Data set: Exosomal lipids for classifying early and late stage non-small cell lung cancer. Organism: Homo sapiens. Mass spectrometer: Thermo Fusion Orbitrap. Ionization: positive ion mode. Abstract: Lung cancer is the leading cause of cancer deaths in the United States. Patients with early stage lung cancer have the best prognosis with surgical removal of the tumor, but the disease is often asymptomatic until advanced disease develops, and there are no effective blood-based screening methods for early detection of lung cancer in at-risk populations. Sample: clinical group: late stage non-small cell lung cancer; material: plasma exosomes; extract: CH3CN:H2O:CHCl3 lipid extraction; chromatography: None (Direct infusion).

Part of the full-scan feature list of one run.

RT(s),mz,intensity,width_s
208,1212.796,8.1e4,38
208,693.454,6.2e4,108
213,338.342,1.0e7,97
213,288.290,3.0e6,145
213,244.263,2.7e6,108
213,877.805,1.4e6,43
213,898.786,1.3e6,118
213,272.295,9.2e5,108
213,520.333,7.9e5,70
213,764.574,7.0e5,48
213,848.770,5.8e5,54
213,905.757,5.4e5,81
213,761.588,5.0e5,183
213,564.359,4.8e5,70
213,336.326,4.0e5,113
213,750.559,3.9e5,43
213,792.606,3.3e5,48
213,736.543,3.1e5,91
213,583.470,2.9e5,54
213,371.228,2.8e5,70
213,604.354,2.8e5,59
213,608.385,2.8e5,59
213,778.590,2.1e5,54
213,648.380,1.9e5,65
213,569.454,1.9e5,54
213,1057.916,1.5e5,70
213,520.421,1.5e5,59
213,505.425,1.4e5,59
213,173.449,1.3e5,59
213,692.406,1.3e5,65
213,562.343,8.9e4,102
219,219.174,1.0e7,38
219,415.254,1.2e5,65
219,332.316,1.1e5,70
219,696.526,8.9e4,81
219,919.715,8.2e4,54
219,854.584,7.4e4,54
219,561.376,6.6e4,65
219,582.459,6.5e4,59
219,592.494,6.4e4,54
